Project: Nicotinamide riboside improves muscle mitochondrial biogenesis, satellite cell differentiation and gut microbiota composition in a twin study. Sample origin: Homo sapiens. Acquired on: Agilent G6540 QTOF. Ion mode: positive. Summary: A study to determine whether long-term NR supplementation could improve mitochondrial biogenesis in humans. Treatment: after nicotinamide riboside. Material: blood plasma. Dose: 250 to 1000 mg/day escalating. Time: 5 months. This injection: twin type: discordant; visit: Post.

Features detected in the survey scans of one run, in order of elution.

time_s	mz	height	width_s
489	474.833	1.5e3	4
489	64.016	1.3e3	15
489	578.793	1.0e3	4
489	516.822	6.5e2	9
489	682.751	5.4e2	5
489	427.889	5.4e2	13
489	344.876	1.9e3	4
489	413.266	7.4e2	7
490	181.134	5.5e2	7
490	243.288	5.3e2	15
490	620.777	5.1e2	5
490	123.054	4.2e2	4
490	480.799	4.2e2	6
490	454.852	3.8e2	6
491	412.861	6.8e2	4
491	453.397	4.3e2	5
491	199.179	3.8e2	6
491	282.905	1.6e3	12
491	84.960	1.4e3	9
491	323.931	1.0e3	13
491	193.144	6.4e2	5
491	279.159	4.2e2	5
492	152.946	7.4e2	32
492	386.865	6.9e2	10
492	126.989	5.0e2	6
492	311.313	4.2e2	28
493	245.915	4.3e2	4
493	628.494	4.2e2	6
493	188.916	4.1e2	11
494	271.916	5.2e2	13
494	272.233	3.7e2	14
494	437.343	5.4e2	9
495	424.364	8.8e2	18
495	195.187	3.8e2	6
495	428.332	4.6e2	6
497	225.132	5.9e2	19
497	600.467	5.7e2	7
497	350.894	4.3e2	10
498	307.913	4.6e2	15
499	435.325	8.4e2	11
499	419.317	4.0e2	8
499	193.142	7.8e2	7
499	226.180	5.1e2	5
499	137.071	4.3e2	6
500	358.367	4.1e2	10
500	229.200	5.2e2	12
500	428.340	4.1e2	9
501	218.982	1.0e3	32
501	193.973	8.4e2	5
501	142.097	6.6e2	18
503	203.065	3.8e2	20
503	503.958	1.0e3	3
504	378.981	1.0e3	4
505	707.489	4.1e2	10
505	476.949	4.8e2	4
506	382.380	9.7e2	10
506	384.401	6.1e2	19
506	132.102	1.0e3	13
506	177.957	8.5e2	18
506	112.040	5.5e2	11
507	308.292	4.6e2	7
507	157.132	4.3e2	4
508	271.915	4.2e2	9
508	571.460	4.3e2	29
508	90.935	3.9e2	11
509	378.324	4.1e2	16
509	350.890	3.9e2	6
510	235.001	1.3e3	38
510	227.175	7.8e2	6
510	527.433	4.4e2	15
510	141.102	4.2e2	5
510	483.407	6.0e2	8
510	199.130	5.5e2	5
510	312.362	5.4e2	14
511	136.112	9.8e2	6
513	380.336	6.5e2	56
513	385.348	4.4e2	4
513	148.111	3.8e2	12
513	199.144	3.9e2	6
513	212.142	3.8e2	7
514	195.186	4.8e2	13
514	600.468	3.9e2	18
514	346.011	3.7e2	7
514	226.159	5.9e2	29
514	239.149	5.2e2	9
514	261.960	3.8e2	10
515	136.931	5.1e2	20
516	199.129	5.1e2	5
516	227.171	4.7e2	5
517	316.321	4.6e2	26
517	114.064	3.8e2	15
517	229.198	4.4e2	10
519	325.200	4.0e2	9
519	208.133	7.3e2	12
519	211.002	6.4e2	7
519	419.314	4.8e2	12
519	340.350	3.8e2	4
520	226.181	6.0e2	7
520	124.039	4.5e2	22
520	243.286	4.4e2	13
520	282.904	3.8e2	12
521	157.170	5.5e2	18
522	165.111	6.1e2	10
522	395.357	5.2e2	9
522	428.335	4.9e2	12
522	214.919	5.5e2	15
522	137.071	5.0e2	26
522	708.504	4.5e2	4
522	103.050	3.9e2	7
524	273.254	5.4e2	13
524	658.510	4.5e2	23
524	372.346	4.3e2	4
524	112.039	4.6e2	7
524	239.146	4.4e2	4
525	288.289	1.3e3	4
525	142.097	6.3e2	10
525	172.956	4.0e2	14
526	227.177	5.4e2	4
527	325.200	4.3e2	5
527	537.535	8.4e2	11
527	226.181	5.9e2	6
527	571.459	3.8e2	7
528	266.223	5.1e2	13
528	364.340	4.4e2	26
528	157.133	4.2e2	8
529	141.959	7.6e2	6
529	437.346	7.2e2	30
529	111.055	4.9e2	5
529	203.064	4.1e2	11
529	275.932	3.8e2	7
530	90.935	4.5e2	12
530	284.295	7.7e2	20
531	271.916	4.8e2	10
532	209.137	4.5e2	4
532	177.957	8.3e2	12
532	664.453	5.8e2	4
532	308.293	5.7e2	8
533	358.369	4.8e2	26
535	325.200	6.9e2	6
536	336.324	7.0e2	29
536	195.187	4.3e2	22
537	112.040	4.2e2	3
537	214.251	3.9e2	8
538	227.175	6.5e2	15
538	483.405	5.9e2	9
538	211.002	5.2e2	12
539	540.447	5.7e2	11
539	225.132	5.4e2	11
539	439.381	4.7e2	21
539	123.055	4.6e2	49
539	203.065	5.0e2	6
539	193.973	4.2e2	4
540	229.199	5.7e2	20
540	243.287	5.4e2	10
541	255.946	5.0e2	7
541	340.352	4.6e2	14
542	226.183	5.8e2	6
542	150.112	4.2e2	4
543	165.111	6.0e2	8
543	151.035	5.1e2	27
543	172.956	4.9e2	24
543	364.342	4.4e2	12
543	195.184	5.1e2	9
543	214.917	4.3e2	8
544	199.131	6.0e2	9
544	358.092	3.7e2	4
545	424.362	7.5e2	4
546	143.118	8.2e2	7
547	139.049	3.9e2	6
547	226.159	5.4e2	4
547	614.484	5.0e2	29
548	123.083	7.2e2	2
548	128.082	4.4e2	4
549	212.145	6.9e2	16
549	237.233	6.0e2	32
549	316.323	5.1e2	6
549	239.149	4.6e2	10
550	199.134	7.1e2	2
550	157.169	4.7e2	19
551	203.064	5.3e2	6
551	114.090	4.9e2	7
551	234.957	4.4e2	6
552	112.040	4.2e2	12
552	540.447	4.1e2	8
552	336.322	8.4e2	6
552	428.338	5.7e2	17
552	195.183	4.6e2	9
553	142.097	7.1e2	20
553	166.122	4.9e2	14
553	565.565	4.1e2	48
554	90.935	4.1e2	17
554	199.130	7.4e2	12
555	468.389	6.9e2	28
555	165.111	4.8e2	14
555	272.232	4.3e2	15
555	226.159	6.5e2	15
555	143.117	6.4e2	15
556	437.348	7.2e2	13
557	271.917	4.4e2	20
557	157.133	4.0e2	20
